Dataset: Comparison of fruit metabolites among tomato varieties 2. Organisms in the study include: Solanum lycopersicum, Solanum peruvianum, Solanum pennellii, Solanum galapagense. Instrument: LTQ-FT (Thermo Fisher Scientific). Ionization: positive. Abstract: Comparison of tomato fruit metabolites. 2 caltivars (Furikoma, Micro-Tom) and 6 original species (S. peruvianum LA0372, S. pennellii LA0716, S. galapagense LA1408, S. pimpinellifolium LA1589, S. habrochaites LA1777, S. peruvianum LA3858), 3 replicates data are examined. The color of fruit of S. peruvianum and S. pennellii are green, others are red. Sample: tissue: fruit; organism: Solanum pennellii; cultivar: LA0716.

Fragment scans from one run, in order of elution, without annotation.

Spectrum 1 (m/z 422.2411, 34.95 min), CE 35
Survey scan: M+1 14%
285.193 10,
299.181 61,
386.119 8,
386.815 100

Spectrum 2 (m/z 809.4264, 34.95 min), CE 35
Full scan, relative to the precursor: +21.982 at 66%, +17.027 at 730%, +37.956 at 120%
291.138 6,
396.029 10,
485.745 6,
499.256 8,
565.227 7,
653.555 8,
664.202 6,
678.895 9,
680.409 44,
697.489 9,
709.975 11,
735.394 9,
772.981 10,
780.479 100,
781.409 26,
790.522 21,
791.414 23,
792.409 28

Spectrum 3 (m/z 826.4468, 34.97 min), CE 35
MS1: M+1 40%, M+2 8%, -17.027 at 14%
264.263 15,
490.225 9,
645.216 8,
663.257 38,
664.367 100,
687.863 33,
696.015 24,
696.732 8,
706.289 8,
720.447 7,
737.885 12,
738.859 7,
744.455 18,
752.589 46,
760.331 14,
786.278 10,
794.331 14,
808.771 29

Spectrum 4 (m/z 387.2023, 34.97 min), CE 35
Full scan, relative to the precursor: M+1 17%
127.103 37,
197.030 31,
211.065 10,
214.991 4,
263.055 2,
267.019 6,
281.016 6,
285.156 47,
299.112 100,
317.082 8,
369.429 6

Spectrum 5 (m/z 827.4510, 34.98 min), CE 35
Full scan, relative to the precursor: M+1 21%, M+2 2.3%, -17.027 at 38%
576.422 25,
608.639 18,
664.112 34,
665.233 92,
682.595 34,
688.501 17,
696.383 20,
697.460 15,
736.055 18,
739.252 42,
744.695 15,
746.493 19,
752.701 100,
786.083 36,
795.122 37,
809.352 48,
810.325 21,
817.988 26

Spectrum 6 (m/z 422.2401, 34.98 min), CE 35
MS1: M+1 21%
285.159 14,
299.231 77,
386.226 15,
387.007 100

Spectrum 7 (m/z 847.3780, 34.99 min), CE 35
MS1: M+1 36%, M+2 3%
358.332 12,
459.553 10,
463.469 11,
631.448 12,
639.267 14,
646.199 10,
662.812 12,
702.465 25,
716.659 20,
718.431 14,
744.591 12,
759.533 32,
772.026 16,
773.224 24,
802.608 28,
811.551 48,
825.022 34,
828.796 100

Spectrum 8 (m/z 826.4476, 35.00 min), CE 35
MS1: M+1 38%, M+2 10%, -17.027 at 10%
264.115 9,
541.196 7,
574.374 9,
575.405 22,
629.175 5,
645.406 5,
663.285 42,
664.357 100,
696.009 5,
706.620 5,
736.921 6,
738.489 6,
752.393 18,
754.373 5,
790.476 7,
794.355 5,
795.117 6,
808.273 7

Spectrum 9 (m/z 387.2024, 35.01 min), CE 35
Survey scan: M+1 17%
127.089 33,
130.992 6,
197.038 34,
211.111 10,
215.187 4,
263.139 2,
266.931 11,
281.062 7,
285.106 54,
299.067 100,
317.123 8,
369.314 6

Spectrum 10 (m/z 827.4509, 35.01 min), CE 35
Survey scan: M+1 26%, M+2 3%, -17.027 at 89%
488.793 7,
523.094 6,
576.308 17,
647.265 12,
663.555 18,
664.198 16,
665.284 100,
696.982 6,
737.247 8,
739.497 11,
744.450 9,
745.649 6,
753.225 14,
785.796 17,
795.266 14,
796.081 9,
808.613 16,
809.390 34

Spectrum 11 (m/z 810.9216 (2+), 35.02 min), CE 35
308.304 3,
665.987 15,
680.099 60,
722.585 12,
727.581 5,
736.557 100,
737.413 7,
787.746 10,
788.489 9,
793.372 11,
801.622 3,
994.441 4,
1065.464 7,
1066.476 4,
1164.521 16,
1165.546 10,
1221.514 8,
1222.562 4

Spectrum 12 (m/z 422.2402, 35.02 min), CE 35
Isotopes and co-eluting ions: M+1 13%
285.213 12,
299.142 64,
354.066 3,
386.768 100

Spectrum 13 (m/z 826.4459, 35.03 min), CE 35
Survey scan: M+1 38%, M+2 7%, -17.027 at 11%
264.145 5,
574.305 4,
575.473 18,
646.405 11,
663.460 35,
664.372 100,
670.684 5,
687.761 10,
696.096 10,
737.396 7,
738.214 10,
752.307 17,
760.078 4,
772.363 7,
786.109 4,
790.345 6,
794.766 7,
808.499 9

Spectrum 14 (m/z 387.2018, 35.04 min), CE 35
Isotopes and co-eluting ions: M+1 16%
127.129 36,
131.030 3,
197.026 49,
211.051 12,
215.023 5,
266.775 9,
280.933 6,
285.115 61,
299.060 100,
317.071 6,
369.125 10

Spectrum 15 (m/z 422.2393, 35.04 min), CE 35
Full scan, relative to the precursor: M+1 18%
285.185 8,
299.201 63,
386.774 100,
404.333 3

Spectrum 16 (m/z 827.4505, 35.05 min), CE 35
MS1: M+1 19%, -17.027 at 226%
576.338 10,
626.473 8,
647.520 7,
663.657 14,
664.486 26,
665.344 100,
687.449 8,
696.496 19,
739.525 7,
743.744 8,
746.341 6,
752.336 6,
753.142 13,
786.349 10,
795.051 12,
804.428 10,
809.355 23,
810.654 6

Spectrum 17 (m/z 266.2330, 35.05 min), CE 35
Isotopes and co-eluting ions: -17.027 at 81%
138.105 3,
166.071 12,
167.101 7,
174.153 8,
175.057 2,
202.017 54,
222.177 5,
222.914 4,
238.075 100,
249.026 71,
251.013 4

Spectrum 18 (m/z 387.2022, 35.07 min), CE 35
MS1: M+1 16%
127.047 32,
131.157 6,
197.060 51,
210.906 6,
215.132 3,
266.946 12,
280.949 7,
285.079 51,
299.134 100,
317.012 8,
368.373 4,
369.356 6

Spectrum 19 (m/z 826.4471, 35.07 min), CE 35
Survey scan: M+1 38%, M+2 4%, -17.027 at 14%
574.626 14,
575.349 22,
629.369 7,
646.560 7,
663.459 29,
664.258 100,
674.422 5,
695.861 4,
696.504 7,
738.260 9,
744.601 5,
752.483 14,
785.861 5,
790.393 4,
794.430 7,
804.070 6,
808.321 12,
808.987 6

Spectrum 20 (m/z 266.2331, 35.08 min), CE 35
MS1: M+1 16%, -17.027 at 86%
166.143 13,
167.186 7,
173.940 8,
195.088 3,
201.980 57,
223.171 2,
238.037 100,
249.017 86

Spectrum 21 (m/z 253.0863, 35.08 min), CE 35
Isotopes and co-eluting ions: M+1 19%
129.142 8,
133.070 3,
151.055 100,
151.936 10,
165.211 6,
167.132 6,
211.172 2,
225.203 9,
235.077 11,
238.062 10,
239.163 11

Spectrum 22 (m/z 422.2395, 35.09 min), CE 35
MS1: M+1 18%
172.995 4,
285.167 11,
297.369 3,
299.248 72,
335.042 5,
345.967 2,
347.310 3,
353.730 16,
360.049 3,
364.327 3,
365.354 4,
381.261 7,
383.693 3,
386.691 100,
387.333 7,
404.111 5,
405.096 3,
412.742 4

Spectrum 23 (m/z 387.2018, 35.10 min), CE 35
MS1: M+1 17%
127.143 34,
131.163 8,
197.075 54,
211.101 10,
215.086 4,
266.992 9,
280.930 5,
285.087 50,
299.197 100,
317.137 5,
343.392 2,
369.022 7

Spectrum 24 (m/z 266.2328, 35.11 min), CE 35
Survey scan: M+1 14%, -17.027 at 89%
138.135 3,
166.094 10,
167.161 6,
174.072 10,
175.041 4,
201.987 56,
203.107 3,
222.232 3,
223.076 3,
238.068 100,
249.089 78,
257.747 4

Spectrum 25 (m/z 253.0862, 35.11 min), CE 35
107.053 3,
129.062 11,
151.089 100,
151.997 6,
165.178 5,
179.024 5,
197.033 13,
207.264 4,
210.258 3,
223.171 4,
225.040 11,
235.163 9,
236.172 2,
238.146 13

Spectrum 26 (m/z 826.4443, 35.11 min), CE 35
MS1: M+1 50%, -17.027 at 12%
264.259 7,
548.472 7,
554.484 8,
574.322 11,
575.503 22,
646.468 13,
663.370 22,
664.237 100,
674.182 7,
688.196 9,
696.454 8,
735.729 8,
744.010 8,
752.304 34,
785.647 10,
794.357 9,
795.191 8,
808.478 31

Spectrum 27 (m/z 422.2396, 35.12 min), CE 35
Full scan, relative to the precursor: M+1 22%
155.143 4,
285.258 14,
299.059 61,
303.196 5,
317.272 5,
341.218 2,
353.877 28,
365.264 3,
372.817 4,
376.081 6,
377.366 3,
378.202 4,
381.287 4,
386.848 100,
398.953 9,
404.150 18,
405.203 5,
413.400 3

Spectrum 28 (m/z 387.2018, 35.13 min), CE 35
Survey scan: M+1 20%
127.136 42,
131.164 9,
197.110 62,
210.978 10,
215.141 6,
266.831 16,
280.957 5,
285.039 64,
299.155 100,
317.155 4,
369.330 5

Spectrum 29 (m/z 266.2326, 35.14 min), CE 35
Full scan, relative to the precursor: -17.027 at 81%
138.045 3,
165.991 9,
167.065 6,
174.026 4,
202.005 56,
223.087 3,
238.045 100,
239.036 4,
249.181 31

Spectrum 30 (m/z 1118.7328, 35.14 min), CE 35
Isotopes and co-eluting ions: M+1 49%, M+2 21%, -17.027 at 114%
353.670 27,
538.686 6,
663.413 20,
681.581 4,
768.559 3,
772.492 9,
794.243 28,
827.452 100,
870.442 10,
881.339 24,
893.210 4,
938.383 8,
956.416 39,
971.403 4,
989.167 87,
1034.429 33,
1058.489 8,
1100.768 22

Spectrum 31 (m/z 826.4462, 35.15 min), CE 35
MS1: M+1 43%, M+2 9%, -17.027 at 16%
264.181 19,
548.565 9,
569.468 8,
575.420 25,
663.265 14,
664.249 100,
688.221 19,
695.806 30,
738.705 13,
743.399 15,
744.680 27,
752.245 29,
752.942 25,
790.258 11,
794.600 30,
803.967 12,
808.200 33,
809.233 21

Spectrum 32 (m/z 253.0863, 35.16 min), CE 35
107.088 5,
108.975 3,
129.090 7,
147.117 4,
151.068 100,
152.026 4,
167.212 3,
177.975 3,
197.195 6,
207.139 4,
225.158 11,
235.142 7,
238.144 21,
239.156 5

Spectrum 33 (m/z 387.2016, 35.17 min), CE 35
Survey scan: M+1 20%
127.133 48,
131.133 10,
197.052 82,
211.063 10,
215.157 7,
266.900 24,
280.957 4,
285.148 73,
299.122 100,
369.358 4

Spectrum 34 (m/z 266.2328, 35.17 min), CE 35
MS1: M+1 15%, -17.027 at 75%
166.130 14,
167.150 7,
173.961 9,
202.065 42,
223.049 3,
238.041 100,
249.009 64,
257.276 3

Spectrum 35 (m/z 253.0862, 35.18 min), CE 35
151.130 100,
159.168 4,
167.161 5,
176.813 3,
183.969 2,
207.191 3,
207.985 3,
225.218 10,
235.269 9,
238.120 15,
239.132 2

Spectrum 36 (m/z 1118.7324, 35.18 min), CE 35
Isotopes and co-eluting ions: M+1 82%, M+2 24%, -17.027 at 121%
446.498 6,
462.198 9,
631.356 31,
649.118 17,
681.170 32,
700.112 9,
749.068 16,
794.297 17,
809.515 11,
827.318 98,
956.432 100,
980.219 6,
989.609 8,
1043.608 40,
1100.656 12

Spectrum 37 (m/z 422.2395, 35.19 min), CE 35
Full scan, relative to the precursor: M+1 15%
285.286 13,
299.202 68,
303.043 22,
308.013 2,
317.152 11,
353.979 4,
380.172 2,
386.085 9,
386.852 100,
404.429 5

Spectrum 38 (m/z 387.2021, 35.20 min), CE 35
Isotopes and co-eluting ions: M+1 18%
127.055 51,
131.035 12,
196.945 97,
210.940 6,
215.137 5,
266.936 30,
280.844 5,
285.127 69,
299.095 100

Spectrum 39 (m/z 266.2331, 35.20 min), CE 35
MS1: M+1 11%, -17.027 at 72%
138.027 4,
166.103 10,
167.066 8,
173.897 9,
202.064 51,
203.086 4,
222.947 3,
238.006 100,
238.821 3,
249.170 33

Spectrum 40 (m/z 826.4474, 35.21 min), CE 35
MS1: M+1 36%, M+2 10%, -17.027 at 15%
264.226 65,
472.499 29,
664.114 32,
680.299 37,
682.112 23,
689.307 22,
695.842 100,
696.699 23,
720.174 18,
730.366 25,
738.256 47,
739.049 29,
752.293 63,
786.058 18,
794.343 75,
804.171 43,
808.207 22,
809.061 17

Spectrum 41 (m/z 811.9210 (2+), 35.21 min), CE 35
666.261 6,
666.864 7,
680.282 30,
680.889 31,
681.492 8,
723.372 11,
728.661 8,
736.757 35,
737.494 100,
788.784 19,
789.457 6,
794.474 8,
802.740 6,
1066.476 6,
1067.468 7,
1165.531 10,
1166.474 19,
1223.537 7

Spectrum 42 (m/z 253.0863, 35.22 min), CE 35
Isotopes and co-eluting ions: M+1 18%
129.144 11,
151.081 100,
152.200 3,
183.160 3,
197.133 6,
207.152 2,
224.979 8,
235.064 7,
238.163 17,
239.208 4

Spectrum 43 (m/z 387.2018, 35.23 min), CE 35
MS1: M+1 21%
127.081 56,
130.985 14,
196.996 95,
211.012 6,
215.135 6,
266.904 24,
281.131 5,
285.185 78,
299.188 100

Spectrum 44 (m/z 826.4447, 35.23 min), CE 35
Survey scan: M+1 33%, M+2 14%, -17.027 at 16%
264.157 32,
396.222 13,
609.359 23,
664.336 46,
681.884 19,
695.182 19,
695.942 37,
720.333 19,
737.634 17,
738.302 63,
743.436 23,
752.370 100,
753.113 16,
786.182 31,
794.307 43,
808.277 30,
809.662 18,
811.802 20

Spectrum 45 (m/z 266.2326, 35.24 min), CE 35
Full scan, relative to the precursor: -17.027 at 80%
138.026 4,
166.045 13,
167.035 6,
174.069 6,
195.021 3,
202.059 47,
222.987 4,
237.983 100,
238.891 3,
249.163 45

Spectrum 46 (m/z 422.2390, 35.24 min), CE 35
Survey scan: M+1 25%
155.125 6,
210.905 6,
284.917 8,
299.106 100,
303.106 52,
311.310 8,
348.275 7,
353.338 5,
354.220 16,
377.361 7,
386.361 30,
387.014 75,
393.658 7,
394.692 12,
398.686 9,
399.476 9,
404.375 8,
405.401 13

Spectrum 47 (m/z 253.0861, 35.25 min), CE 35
103.096 3,
129.027 10,
141.017 4,
151.128 100,
152.143 9,
164.965 4,
196.983 8,
207.068 3,
211.132 2,
225.190 8,
235.115 12,
236.220 3,
238.055 8,
239.230 3

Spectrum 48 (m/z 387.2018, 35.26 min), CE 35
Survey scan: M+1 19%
127.136 53,
131.068 13,
197.018 100,
211.061 8,
215.117 9,
266.940 28,
280.878 4,
285.133 66,
299.128 96

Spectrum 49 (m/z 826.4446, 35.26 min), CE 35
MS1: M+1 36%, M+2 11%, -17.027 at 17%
264.297 19,
664.264 26,
680.432 17,
681.682 12,
682.681 20,
687.918 23,
697.543 13,
735.335 14,
738.272 45,
743.525 22,
744.377 32,
752.244 100,
752.951 39,
785.267 24,
786.307 26,
794.583 15,
808.323 99,
809.371 18

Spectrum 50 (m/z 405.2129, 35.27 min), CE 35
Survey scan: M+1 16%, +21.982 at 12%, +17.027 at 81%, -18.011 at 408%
165.093 25,
184.228 8,
201.160 12,
226.022 11,
230.911 26,
282.737 9,
286.131 14,
293.006 31,
297.307 19,
302.270 27,
311.362 29,
312.266 30,
331.999 87,
345.294 9,
370.114 17,
385.281 71,
386.231 27,
387.428 100

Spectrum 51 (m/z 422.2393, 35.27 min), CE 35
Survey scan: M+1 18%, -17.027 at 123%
285.189 5,
299.122 76,
303.035 18,
317.064 3,
385.950 8,
386.866 100,
405.209 2

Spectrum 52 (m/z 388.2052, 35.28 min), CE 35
127.116 40,
128.123 20,
131.102 11,
132.161 5,
197.004 66,
198.044 56,
210.863 6,
212.096 7,
215.061 4,
216.252 4,
266.810 12,
267.977 22,
281.935 5,
285.092 25,
286.154 58,
299.104 34,
300.206 100,
371.211 4

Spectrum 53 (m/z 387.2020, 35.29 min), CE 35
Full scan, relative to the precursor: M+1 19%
127.033 46,
131.163 12,
197.030 90,
210.984 7,
215.118 9,
266.937 28,
285.144 67,
299.129 100

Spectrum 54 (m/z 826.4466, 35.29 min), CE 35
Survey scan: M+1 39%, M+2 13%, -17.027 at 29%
336.319 10,
379.352 16,
664.286 37,
674.427 12,
678.385 10,
684.476 12,
695.891 73,
738.545 51,
744.406 14,
745.008 12,
752.226 48,
752.957 31,
786.496 13,
794.404 17,
804.060 36,
807.561 14,
808.511 100,
809.558 23

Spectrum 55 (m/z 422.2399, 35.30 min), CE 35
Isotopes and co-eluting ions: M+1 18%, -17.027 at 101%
197.038 2,
285.150 5,
299.204 84,
303.136 11,
386.156 14,
386.959 100,
405.236 3

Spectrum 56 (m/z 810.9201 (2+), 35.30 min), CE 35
666.055 14,
679.789 27,
680.476 25,
722.667 12,
727.720 6,
736.616 100,
787.760 6,
788.373 9,
793.198 7,
793.923 4,
801.782 2,
994.399 4,
1065.465 6,
1066.489 3,
1164.506 19,
1165.536 9,
1221.433 7,
1222.404 4

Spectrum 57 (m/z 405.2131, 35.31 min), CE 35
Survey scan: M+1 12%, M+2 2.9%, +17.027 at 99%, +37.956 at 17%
137.013 11,
250.905 11,
264.249 20,
283.044 26,
286.032 36,
303.988 27,
315.370 10,
317.049 59,
331.770 20,
336.900 26,
360.215 25,
361.091 13,
382.875 25,
386.292 12,
387.172 68,
388.370 21,
396.470 100,
397.428 14

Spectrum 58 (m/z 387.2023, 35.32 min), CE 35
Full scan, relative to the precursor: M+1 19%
127.069 52,
131.134 13,
197.031 91,
211.054 9,
215.069 6,
267.046 18,
281.055 5,
285.160 71,
299.034 100

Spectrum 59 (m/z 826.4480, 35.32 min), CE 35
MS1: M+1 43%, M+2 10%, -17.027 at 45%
264.191 33,
334.288 15,
548.400 21,
664.352 100,
665.279 21,
679.702 15,
687.346 27,
696.085 66,
720.558 34,
738.298 86,
743.493 15,
744.514 24,
752.428 54,
766.076 15,
785.995 38,
794.624 71,
808.236 26,
809.493 18

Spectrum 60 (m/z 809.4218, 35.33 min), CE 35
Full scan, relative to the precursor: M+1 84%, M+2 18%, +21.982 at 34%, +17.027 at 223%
396.208 11,
583.347 15,
584.304 18,
629.453 19,
656.915 12,
680.360 43,
681.269 15,
697.421 15,
721.468 11,
735.395 30,
764.069 11,
780.583 100,
781.688 35,
786.910 18,
790.842 54,
791.551 23,
792.431 16,
800.356 14
